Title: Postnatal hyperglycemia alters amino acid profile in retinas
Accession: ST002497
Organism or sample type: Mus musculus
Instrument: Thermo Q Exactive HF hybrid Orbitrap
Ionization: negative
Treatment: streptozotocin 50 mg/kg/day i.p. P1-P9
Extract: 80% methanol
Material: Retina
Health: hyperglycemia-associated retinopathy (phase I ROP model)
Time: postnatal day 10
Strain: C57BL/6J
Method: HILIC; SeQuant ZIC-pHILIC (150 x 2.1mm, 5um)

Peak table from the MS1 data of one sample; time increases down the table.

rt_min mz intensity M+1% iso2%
17.41 152.9261 4.4e4 - -
17.41 258.8910 3.7e4 - -
17.41 216.9278 2.4e4 - -
17.41 98.9657 2.4e4 - -
17.43 158.9430 9.7e4 - -
17.43 93.0177 3.8e4 - -
17.45 224.9153 6.6e4 - -
17.45 94.9961 2.8e4 - -
17.57 260.8920 1.6e4 - -
17.61 93.0178 4.1e4 - -
17.61 236.9209 1.8e4 - -
17.64 94.9631 2.7e4 - -
17.68 94.9961 2.7e4 - -
17.68 194.9390 1.9e4 - -
17.71 196.9281 2.3e4 - -
17.78 94.9624 2.6e4 - -
17.78 91.0050 1.7e4 - -
17.82 91.0388 1.6e4 - -
17.94 264.9081 3.3e4 - -
17.94 91.0385 1.8e4 - -
17.94 192.9091 1.6e4 - -
17.98 93.0178 4.1e4 - -
17.98 94.9964 2.7e4 - -
18.08 94.9959 2.8e4 - -
18.08 159.1129 2.3e4 - -
18.10 449.1051 7.7e4 21 -
18.12 224.0483 3.6e4 - -
18.12 94.9624 2.4e4 - -
18.12 117.9275 2.2e4 - -
18.12 91.0050 1.7e4 - -
18.17 98.9657 2.3e4 - -
18.24 195.9050 1.9e4 - -
18.27 153.0659 2.6e4 - -
18.29 91.0387 1.6e4 - -
18.36 244.1663 3.0e4 15 -
18.36 94.9962 2.8e4 - -
18.38 306.1669 6.8e4 16 -
18.45 94.9958 2.4e4 - -
18.50 91.0054 1.7e4 - -
18.52 323.1458 2.1e4 - -
18.54 93.0177 4.0e4 - -
18.57 96.9762 8.9e4 - -
18.57 94.9624 2.4e4 - -
18.57 346.8450 2.1e4 - -
18.59 158.9335 3.4e4 - -
18.59 196.9348 3.3e4 - -
18.59 196.9281 1.9e4 - -
18.61 94.9631 3.0e4 - -
18.61 91.0388 1.9e4 - -
18.66 280.8731 2.7e4 - -
18.66 112.9361 2.5e4 - -
18.66 235.9040 2.0e4 - -
18.66 394.8509 1.6e4 - -
18.68 222.9143 1.3e5 - -
18.68 328.8791 4.7e4 - -
18.68 194.9389 2.1e4 - -
18.68 180.9572 1.6e4 - -
18.73 256.8902 2.3e4 - -
18.75 224.9058 2.3e4 - -
18.75 334.8961 2.3e4 - -
18.77 262.9072 7.4e4 - -
18.77 294.9033 3.3e4 - -
18.77 288.8865 2.3e4 - -
18.80 194.9390 1.9e4 - -
18.84 94.9625 2.6e4 - -
18.84 91.0050 1.7e4 - -
18.89 98.9657 2.6e4 - -
18.91 94.9960 2.9e4 - -
18.91 96.9836 1.9e4 - -
18.93 154.9463 8.4e4 - -
18.93 173.9566 7.3e4 - -
19.03 92.0242 3.6e4 - -
19.05 391.0024 2.4e4 - -
19.08 93.0177 5.1e4 - -
19.08 351.0097 3.1e4 13 -
19.08 145.1283 2.1e4 - -
19.08 327.0312 1.9e4 - -
19.10 259.0585 2.6e4 - -
19.10 145.0662 2.4e4 - -
19.12 357.0267 3.3e4 10 -
19.14 285.0378 5.1e4 9 64
19.14 91.0384 2.1e4 - -
19.16 219.0657 8.0e4 - -
19.16 313.1855 7.9e4 14 -
19.16 265.0568 6.2e4 7 -
19.16 237.1240 6.0e4 19 -
19.16 291.0548 5.1e4 9 9
19.16 94.9961 2.9e4 - -
19.16 91.0364 1.9e4 - -
19.16 453.1256 1.6e4 - -
19.19 229.0800 7.4e4 9 -
19.19 251.0621 4.8e4 10 -
19.19 147.0288 3.3e4 - -
19.19 170.9960 1.9e4 - -
19.19 241.0856 1.9e4 - -
19.21 319.0631 1.5e5 6 8
19.21 185.0898 1.4e5 6 -
19.21 169.0973 4.6e4 11 -
19.21 93.0177 4.6e4 - -
19.21 146.0941 1.9e4 - -
19.23 118.9409 5.7e4 - -
19.23 154.0611 3.3e4 - -
19.23 260.8733 3.3e4 - -
19.23 230.0752 3.1e4 - -
19.25 98.9656 2.2e4 - -
19.28 145.1292 2.0e4 - -
19.32 118.9171 4.9e4 - -
19.34 158.9243 5.4e4 - -
19.34 92.0242 3.2e4 - -
19.39 340.8396 3.3e4 - -
19.41 94.9630 2.9e4 - -
19.41 91.0055 1.8e4 - -
19.43 94.9963 2.7e4 - -
19.46 74.9926 1.9e4 - -
19.53 313.9307 2.0e4 - -
19.55 194.9390 2.0e4 - -
19.60 93.0178 4.1e4 - -
19.62 168.9478 1.8e4 - -
19.67 224.9153 4.9e4 - -
19.67 98.9657 2.3e4 - -
19.67 394.8510 1.7e4 - -
19.71 192.9188 3.9e4 - -
19.74 264.9081 2.5e4 - -
19.76 106.0399 9.6e4 - -
19.76 280.8731 2.2e4 - -
19.76 235.9041 2.1e4 - -
19.78 334.8961 2.3e4 - -
19.78 288.8865 2.3e4 - -
19.78 255.9004 1.6e4 - -
19.88 93.0177 4.6e4 - -
19.88 398.8243 2.8e4 - -
19.90 94.9961 2.6e4 - -
19.90 194.9390 1.8e4 - -
19.94 107.0352 3.0e4 - -
19.94 109.0396 2.4e4 - -
19.97 92.0242 3.0e4 - -
19.99 232.9242 6.1e4 - -
19.99 91.0055 1.7e4 - -
20.01 174.9539 4.5e4 - -
20.03 93.0177 4.0e4 - -
20.06 154.9463 9.3e4 - -
20.08 301.0504 5.2e4 10 -
20.08 94.9625 2.7e4 - -
20.08 173.0620 2.1e4 - -
20.10 271.0811 1.8e4 - -
20.12 235.0784 9.1e4 7 -
20.12 279.0684 3.4e4 - -
20.12 173.1440 2.0e4 - -
20.14 93.0177 4.4e4 - -
20.17 229.0614 5.5e4 8 -
20.17 369.1978 4.5e4 13 -
20.17 257.0864 3.8e4 - -
20.17 174.1005 2.5e4 - -
20.17 156.0768 2.4e4 - -
20.17 347.2159 2.1e4 - -
20.17 315.0450 2.1e4 - -
20.19 106.0399 8.7e4 - -
20.19 205.0939 5.7e4 - -
20.19 178.0589 3.5e4 - -
20.19 295.0334 3.4e4 - -
20.19 335.0261 3.4e4 - -
20.19 182.1084 2.5e4 - -
20.19 258.0816 2.4e4 - -
20.19 107.0351 2.3e4 - -
20.19 379.2062 2.1e4 - -
20.19 391.1800 1.7e4 - -
20.21 138.0923 3.3e4 - -
20.21 293.0631 3.1e4 - -
20.23 98.9656 2.3e4 - -
20.25 94.9958 2.8e4 - -
20.28 96.9762 8.5e4 - -
20.28 93.0177 4.3e4 - -
20.28 245.0867 2.3e4 - -
20.28 406.9023 2.2e4 - -
20.28 91.0388 2.1e4 - -
20.32 400.9978 2.2e4 - -
20.46 94.9963 2.7e4 - -
20.52 94.9631 3.0e4 - -
20.55 91.0389 2.1e4 - -
20.60 118.9171 3.8e4 - -
20.62 187.1192 5.8e4 - -
20.62 92.0242 3.0e4 - -
20.66 93.0178 4.6e4 - -
20.71 280.8731 2.4e4 - -
20.73 117.9275 1.8e4 - -
20.85 94.9625 2.5e4 - -
20.85 91.0051 1.8e4 - -
20.87 194.9391 1.9e4 - -
20.87 296.8828 1.7e4 - -
20.89 258.8910 2.7e4 - -
20.89 164.9385 1.9e4 - -
20.92 94.9632 2.5e4 - -
20.96 94.9959 2.6e4 - -
20.96 91.0364 1.8e4 - -
21.01 93.0178 4.4e4 - -
21.03 92.0242 3.0e4 - -
21.10 154.9463 6.0e4 - -
21.24 196.9348 4.2e4 - -
21.26 91.0051 1.8e4 - -
21.29 94.9626 2.5e4 - -
